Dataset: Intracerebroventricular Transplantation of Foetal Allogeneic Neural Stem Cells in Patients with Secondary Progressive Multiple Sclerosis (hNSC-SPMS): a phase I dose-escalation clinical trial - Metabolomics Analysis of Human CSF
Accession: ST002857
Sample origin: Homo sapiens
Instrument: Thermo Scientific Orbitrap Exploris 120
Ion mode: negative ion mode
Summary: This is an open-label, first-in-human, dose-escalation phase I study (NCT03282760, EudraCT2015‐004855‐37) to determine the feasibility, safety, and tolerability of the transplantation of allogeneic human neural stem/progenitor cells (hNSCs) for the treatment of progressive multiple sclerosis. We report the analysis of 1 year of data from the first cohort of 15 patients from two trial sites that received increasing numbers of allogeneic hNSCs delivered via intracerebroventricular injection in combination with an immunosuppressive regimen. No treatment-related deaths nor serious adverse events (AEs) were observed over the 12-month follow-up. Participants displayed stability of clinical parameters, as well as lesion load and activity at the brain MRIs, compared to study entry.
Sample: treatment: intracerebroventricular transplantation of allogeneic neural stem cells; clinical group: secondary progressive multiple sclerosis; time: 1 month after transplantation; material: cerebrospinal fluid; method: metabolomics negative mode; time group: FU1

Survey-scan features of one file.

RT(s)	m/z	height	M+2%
206	168.9894	7.3e4	-
207	896.1546	5.7e5	-
207	731.0668	1.3e5	-
207	555.0804	2.1e5	54
207	447.0640	2.1e5	20
207	248.5817	1.0e5	-
207	836.1318	7.4e4	-
207	159.9425	6.2e4	-
207	803.1061	7.8e5	53
207	519.1036	6.5e5	28
207	579.1248	4.8e5	28
207	857.0928	2.9e5	102
207	475.1317	2.0e5	-
207	822.1168	1.9e5	36
207	403.0920	1.7e5	-
207	535.1529	1.3e5	-
207	884.1125	6.3e4	-
208	929.1327	9.9e5	100
208	897.1537	3.3e5	-
208	806.1057	2.0e5	-
208	821.1165	1.9e5	-
208	511.1084	1.1e5	-
208	349.0552	6.4e4	-
208	732.0664	6.2e4	-
208	822.1665	2.0e5	47
208	877.1054	7.3e4	77
208	795.1468	6.7e5	84
208	160.9374	9.0e4	-
208	241.0390	7.1e4	-
208	201.9061	1.3e5	-
209	80.9169	4.9e5	-
209	227.2017	7.5e4	-
209	372.0655	6.6e4	-
209	78.9189	4.7e5	-
209	93.0206	1.5e5	-
209	667.1414	2.4e5	36
209	376.2974	1.8e5	-
209	794.1683	1.3e5	41
209	342.1780	8.4e4	-
209	598.1306	6.7e4	-
209	130.9573	6.0e4	-
209	595.1017	2.1e5	-
209	793.1679	1.5e5	-
209	392.3094	1.2e5	-
209	393.2959	9.3e4	-
209	295.2643	8.7e4	-
209	149.0608	7.8e4	-
209	569.3288	7.1e4	-
209	372.2940	6.6e4	-
209	611.3837	6.6e4	-
210	299.0265	3.4e5	-
210	371.0658	2.6e5	-
210	481.0979	9.7e4	-
210	160.9374	9.7e4	-
210	781.0943	9.7e4	109
210	171.8318	8.8e4	-
210	671.1182	8.0e4	-
210	119.9470	1.7e5	-
210	366.2224	1.1e5	-
210	536.3808	1.0e5	-
210	83.0251	8.4e4	-
210	932.1309	5.5e5	31
210	300.0259	8.7e4	-
210	146.9660	7.1e4	-
211	505.0515	7.6e4	-
211	126.9050	4.6e5	-
211	956.1513	2.6e5	68
211	160.8693	6.4e4	-
211	136.8632	3.3e5	-
211	705.0971	1.1e5	37
211	190.8847	6.8e4	-
212	160.9373	9.8e4	-
212	225.0076	8.8e4	-
212	824.1454	4.5e5	54
212	761.1498	3.6e5	-
212	762.1502	3.0e5	27
212	879.0848	1.5e5	62
212	367.2434	1.0e5	-
212	283.0316	1.2e5	-
212	126.9359	7.5e4	-
213	803.1601	3.3e5	-
213	171.8319	8.1e4	-
213	163.0401	6.0e4	-
213	733.1647	7.8e4	63
214	149.0096	5.3e5	-
214	970.2230	1.4e5	-
214	579.0704	7.8e4	-
214	884.1122	1.2e5	51
214	759.1707	7.4e4	-
214	153.8686	7.4e4	-
214	857.0926	7.1e5	86
214	795.1468	3.2e5	68
214	365.2465	2.9e5	-
214	821.1163	2.5e5	64
214	669.1208	2.4e5	37
214	161.9136	1.5e5	-
214	93.0206	1.3e5	-
214	425.0710	8.3e4	-
214	971.2231	7.0e4	-
214	822.1661	6.7e4	49
214	731.0664	6.3e4	81
215	497.0928	1.2e6	-
215	343.1710	2.4e5	-
215	968.2238	2.0e5	-
215	342.1778	1.1e5	-
215	176.8842	8.5e4	-
215	306.2011	8.0e4	-
215	485.2711	6.6e4	-
215	735.1441	3.0e5	56
215	371.0659	2.4e5	-
215	855.1141	9.0e4	-
215	367.2154	6.0e4	-
215	92.0216	1.2e5	-
215	653.4589	1.0e5	-
215	222.1248	9.8e4	-
215	159.9424	8.0e4	-
215	136.8632	4.5e5	-
215	126.9050	4.5e5	-
215	80.9168	4.3e5	-
215	535.4028	6.6e4	-
216	94.9808	1.4e5	-
216	87.0088	1.2e5	-
216	449.3403	1.2e5	-
216	118.9695	9.6e4	-
216	871.1090	1.1e5	87
216	474.3882	1.1e5	-
216	201.9575	6.9e4	-
216	118.9183	7.0e5	-
216	951.2341	8.4e4	-
217	80.9168	5.3e5	-
217	137.8919	9.4e4	-
217	670.1389	6.4e4	-
217	748.1484	8.5e5	50
217	149.0096	6.9e5	-
217	685.1517	5.9e5	41
217	803.0869	3.5e5	58
217	667.1412	2.8e5	31
217	295.2643	1.3e5	-
217	241.0737	6.5e4	-
217	505.0512	3.3e5	19
217	169.8336	2.4e5	-
217	174.8872	1.9e5	-
217	217.8539	1.7e5	-
217	523.0622	1.1e5	-
217	677.1034	7.0e4	-
217	257.8465	6.4e4	-
217	343.8858	6.3e4	-
218	806.1347	6.8e5	47
218	212.8347	9.5e4	-
218	167.8367	3.0e5	-
218	256.8463	2.1e5	-
218	160.8680	1.9e5	-
218	861.0740	1.3e5	90
218	134.8649	8.7e5	-
218	134.8661	4.9e5	-
218	158.8710	4.2e5	-
218	171.8318	7.6e4	-
218	125.9003	9.6e5	-
218	179.0350	6.8e4	-
218	149.9051	6.1e4	-
219	125.8991	5.6e5	-
219	710.0927	1.3e5	-
219	731.0664	2.0e5	-
219	803.1054	1.9e5	-
219	857.0927	3.8e5	101
219	733.1178	2.2e5	-
219	835.1323	1.3e5	-
219	160.9434	1.0e5	-
219	101.0244	1.0e5	-
219	824.1453	1.2e6	40
219	879.0851	5.9e5	72
219	821.1165	5.0e5	-
219	709.0921	4.2e5	-
219	166.9937	3.8e5	-
219	804.1051	2.9e5	-
219	732.1173	2.5e5	-
219	763.1506	2.5e5	-
219	731.1211	2.5e5	-
219	523.1345	2.4e5	-
219	581.1040	1.7e5	-
219	581.0492	1.7e5	-
219	71.0139	1.3e5	-
220	761.1494	4.6e5	-
220	448.0636	1.2e5	-
220	114.0197	1.2e5	-
220	121.0295	9.7e4	-
220	753.1030	2.2e5	-
220	299.0988	1.3e6	-
220	373.0452	7.0e5	-
220	800.1965	6.4e5	48
220	317.0723	4.7e5	-
220	576.1615	3.8e5	-
220	846.2036	3.4e5	-
220	468.2893	3.3e5	-
220	285.0831	3.1e5	-
220	93.0013	3.0e5	-
220	465.1102	3.0e5	-
220	423.0739	2.2e5	-
220	147.9465	1.6e5	-
220	162.8662	1.6e5	-
220	721.1464	1.5e5	-
221	243.0533	1.3e6	-
221	321.0627	6.8e5	-
221	92.0216	5.8e5	-
221	299.0264	5.8e5	-
221	226.0616	5.5e5	-
221	247.0438	4.4e5	-
221	419.1514	4.1e5	-
221	74.9900	3.6e5	-
221	99.9258	3.5e5	-
221	211.0465	3.2e5	-
221	156.9446	3.1e5	-
221	783.0924	2.7e5	-
221	587.3392	2.6e5	-
221	522.0829	2.6e5	-
221	160.9374	2.3e5	-
221	276.0538	2.2e5	-
221	579.1611	1.2e6	-
221	299.0441	1.1e6	-
221	316.0744	9.7e5	-
221	241.0392	7.9e5	-
221	74.9908	7.4e5	-
221	365.1641	6.8e5	-
221	315.0578	5.9e5	-
221	521.0829	4.0e5	-
221	781.0940	3.7e5	-
221	227.0219	3.3e5	-
221	169.0345	2.8e5	-
221	535.4025	2.5e5	-
221	611.3838	2.5e5	-
221	221.0669	2.3e5	-
221	421.1483	1.8e5	-
221	275.0543	1.4e6	-
221	536.1524	6.1e5	-
221	701.5942	5.2e5	-
221	298.0509	4.0e5	-
221	127.8973	3.9e5	-
221	677.5495	3.2e5	-
221	135.8948	2.6e5	-
221	931.1303	2.1e5	-
221	655.0689	2.0e5	-
221	747.1153	1.9e5	-
221	953.1220	1.6e5	-
221	169.8337	1.3e5	-
221	449.0611	1.2e5	-
221	315.0820	1.0e6	-
221	136.8917	7.8e5	-
221	277.0514	7.0e5	-
221	126.9050	4.3e5	-
221	115.0037	4.2e5	-
221	173.0251	3.9e5	-
221	617.4820	3.9e5	-
221	443.2421	3.2e5	-
221	407.2655	2.4e5	-
221	223.7981	1.7e5	-
222	510.3648	6.1e5	-
222	447.0640	4.5e5	-
222	120.0316	3.7e5	-
222	299.0809	3.2e5	-
222	374.0445	2.4e5	-
222	160.8686	2.1e5	-
222	147.9588	1.6e5	-
222	159.9393	5.8e5	-
222	806.0855	2.8e5	-
222	93.0207	2.2e5	-
222	748.1477	1.3e6	42
222	804.0870	7.7e5	-
222	656.1233	3.1e5	-
222	932.1314	1.6e5	-
222	803.0871	9.1e5	-
222	125.9003	6.3e5	-
222	78.9189	6.2e5	-
222	745.1179	3.6e5	-
222	803.1228	1.8e5	-
223	523.0619	4.2e5	-
223	826.1439	2.6e5	-
223	667.1413	1.4e6	32
223	505.0510	1.3e6	26
223	88.0040	8.1e5	-
223	114.9362	6.3e5	-
223	805.0853	5.0e5	-
223	655.1230	3.5e5	-
223	761.1495	3.2e5	-
223	762.1502	2.8e5	-
223	146.0346	7.1e4	-
223	879.0854	7.0e5	69
223	824.1452	5.4e5	-
223	896.1547	2.3e5	-
223	731.1208	1.9e5	-
223	930.1334	1.5e5	-
223	509.0644	1.3e5	-
223	754.1031	1.3e5	-
223	678.1054	1.2e5	-
223	753.1029	1.0e5	-
223	201.0881	9.3e4	-
223	525.2013	7.2e4	-
224	821.1165	5.9e5	59
224	893.1559	5.4e5	-
224	803.1063	3.7e5	-
224	82.9541	1.5e5	-
224	112.9550	1.5e5	-
224	581.0495	1.3e5	-
224	216.8538	6.5e5	-
224	857.0929	3.4e5	84
224	804.1072	3.3e5	31
224	241.0742	1.2e5	-
224	611.3297	8.7e4	-
224	836.1332	7.7e4	-
224	895.1546	3.9e5	-
224	136.8632	2.4e5	-
224	731.0666	1.6e5	-
224	160.9375	1.6e5	-
224	313.1145	1.5e5	-
224	781.1144	1.4e5	-
224	269.2487	9.7e4	-
224	300.0981	9.5e4	-
224	236.0963	8.1e4	-
224	330.2918	6.2e4	-
224	343.1709	2.4e5	-
224	929.1327	1.8e5	-
224	159.9425	9.0e4	-
224	201.9575	9.0e4	-
224	161.1004	8.8e4	-
224	367.2434	8.3e4	-
224	421.1484	8.1e4	-
224	729.1782	6.9e4	-
225	403.3065	2.3e5	-
225	281.2486	2.2e5	-
225	508.1217	2.0e5	-
225	535.0986	1.8e5	-
225	366.2174	1.5e5	-
225	75.0088	1.5e5	-
225	519.1037	1.3e5	-
225	443.1414	1.2e5	-
225	465.3073	1.2e5	-
225	210.0442	1.1e5	-
225	653.4586	1.1e5	-
225	222.1212	1.1e5	-
225	215.0924	9.5e4	-
225	300.1026	8.9e4	-
225	551.3630	7.6e4	-
225	257.8464	7.0e4	-
225	301.0956	6.7e4	-
225	393.2961	6.3e4	-
225	467.2865	7.3e5	-
225	89.0244	6.7e5	-
225	341.1740	6.5e5	-
225	511.3585	6.2e5	-
225	473.3851	5.8e5	-
225	87.0088	4.3e5	-
225	351.2028	4.0e5	-
225	425.1854	3.4e5	-
225	248.0799	3.3e5	-
225	121.0295	2.7e5	-
225	174.8872	2.5e5	-
225	285.0832	2.4e5	-
225	371.0658	1.9e5	-
225	306.1968	1.8e5	-
225	225.0077	1.6e5	-
225	163.0401	1.6e5	-
225	447.0811	1.5e5	-
225	779.1159	1.4e5	-
225	509.1181	1.3e5	-
225	241.0744	1.3e5	-
225	453.2711	1.3e5	-
225	817.1581	1.1e5	-
225	524.1343	1.1e5	-
225	198.9316	9.6e4	-
225	173.0455	9.2e4	-
225	536.4065	9.0e4	-
225	562.3963	8.6e4	-
225	579.3572	8.1e4	-
225	112.0153	7.7e4	-
225	461.3488	7.3e4	-
225	267.2330	7.3e4	-
225	147.0187	7.1e4	-
225	157.0507	6.5e4	-
225	128.0353	1.2e6	-
225	167.0378	1.1e6	-
225	417.3406	6.6e5	-
225	445.0847	6.5e5	-
225	125.9003	5.5e5	-
225	894.1566	4.9e5	-
225	685.1155	4.4e5	36
225	253.2173	3.3e5	-
225	129.0557	2.9e5	-
225	329.2882	2.9e5	-
225	256.8463	2.8e5	-
225	94.9807	2.7e5	-
225	449.2945	2.5e5	-
225	170.0071	2.4e5	-
225	216.0626	2.1e5	-
225	159.0663	1.9e5	-
225	516.3911	1.6e5	-
225	804.1607	1.5e5	-
225	607.2026	1.5e5	-
225	721.0923	1.5e5	108
225	581.1404	1.4e5	-
225	678.5518	1.3e5	-
225	372.2939	1.2e5	-
